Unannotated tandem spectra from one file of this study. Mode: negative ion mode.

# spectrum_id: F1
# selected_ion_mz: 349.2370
#M/Z, RelativeIntensity
281.2490, 100.00
253.2254, 25.02
299.1666, 23.89
245.1590, 12.77
301.2144, 7.93
273.1799, 7.31
297.1971, 7.00
243.1321, 6.08
211.1760, 5.97
197.1625, 5.05
219.1366, 4.53
240.9930, 4.53
225.1773, 4.02
209.1576, 3.60
205.1236, 3.50

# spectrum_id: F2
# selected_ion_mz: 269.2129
#M/Z, RelativeIntensity
209.7649, 100.00
162.3697, 77.59
248.4636, 51.71
252.4942, 48.27

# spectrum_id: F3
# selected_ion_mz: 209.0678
#M/Z, RelativeIntensity
149.0376, 100.00
177.9794, 35.38
142.8344, 31.54
124.8918, 30.00

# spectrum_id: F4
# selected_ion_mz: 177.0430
#M/Z, RelativeIntensity
112.1455, 100.00

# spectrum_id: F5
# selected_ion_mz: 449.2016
#M/Z, RelativeIntensity
257.0478, 100.00
269.0517, 49.44
125.0327, 45.95
151.0006, 37.45
149.0207, 22.35
259.0585, 21.52
145.0279, 17.08
229.0520, 14.50
119.0502, 13.54
135.0443, 10.69
227.0294, 10.08
215.0085, 9.92
215.0713, 9.45
185.0276, 8.40
161.0602, 8.23
149.1124, 8.15
187.0489, 7.76
164.0507, 7.32
240.0926, 7.18
241.0674, 6.96
107.0145, 6.90
112.9880, 6.88
213.0610, 6.46
199.0546, 6.44
163.0396, 6.41
230.0195, 6.32
173.0630, 6.24
137.0356, 6.13

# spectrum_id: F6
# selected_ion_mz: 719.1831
#M/Z, RelativeIntensity
195.0538, 100.00
163.0434, 61.62
119.0530, 30.64
205.0545, 28.10
145.0310, 25.37
129.0181, 19.63
161.0575, 18.47
226.9772, 17.80
159.0421, 17.47
185.0252, 17.07
199.0353, 16.63
209.0717, 16.36
177.0368, 15.38
341.0992, 14.28
235.0654, 10.89
345.0542, 10.08
265.0722, 8.93
327.0615, 7.01
141.0271, 5.65
191.0624, 4.39
363.0615, 4.28
117.0344, 3.93
377.0930, 3.17
133.0724, 3.08

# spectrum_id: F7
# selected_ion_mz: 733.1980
#M/Z, RelativeIntensity
163.0410, 100.00
209.0677, 56.20
119.0488, 55.47
145.0287, 43.09
201.0204, 25.51
159.0505, 17.74
185.0240, 16.93
377.0892, 13.78
199.0426, 13.32
129.0227, 12.96
195.0513, 12.81
179.0376, 12.77
161.0266, 11.65
213.0359, 11.53
393.0806, 10.60
231.0568, 9.51
191.0632, 9.47
215.0329, 8.85
227.0338, 8.34
235.0637, 7.57
149.0694, 6.68
205.0536, 6.48
243.0296, 5.75
168.0025, 5.36
323.0404, 5.36
221.0511, 5.05
135.0474, 4.81
157.0223, 4.43

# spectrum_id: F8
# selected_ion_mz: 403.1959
#M/Z, RelativeIntensity
153.0294, 100.00
149.0294, 90.43
139.0748, 68.07
286.1081, 64.89
151.0755, 58.50
120.0128, 54.25
226.1224, 53.17
181.0916, 52.15
165.0587, 38.31
224.1383, 37.23

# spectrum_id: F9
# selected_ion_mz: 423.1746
#M/Z, RelativeIntensity
163.0381, 100.00
119.0544, 81.35
145.0014, 78.27
129.0216, 75.15
134.0369, 73.29
161.0614, 58.98
149.0321, 54.64
121.0327, 45.34
200.0069, 40.38
175.0383, 36.04
178.0261, 32.91
247.0837, 31.05
133.0274, 26.71
141.1082, 26.71
141.0368, 26.10
207.0678, 24.22
216.0486, 22.99
158.9615, 19.25
180.9965, 18.63
109.0712, 17.40

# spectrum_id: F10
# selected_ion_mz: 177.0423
#M/Z, RelativeIntensity
131.8917, 100.00

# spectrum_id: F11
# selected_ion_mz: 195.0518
#M/Z, RelativeIntensity
111.1427, 100.00
172.9479, 68.21
118.9821, 57.67
192.8453, 57.67
157.0746, 54.10
101.0055, 52.93
113.9636, 52.93
164.7967, 51.76
102.8645, 41.19
184.9966, 39.99
154.9093, 34.11
177.8094, 32.93

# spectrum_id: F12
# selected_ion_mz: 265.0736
#M/Z, RelativeIntensity
117.0369, 100.00
145.0313, 82.71
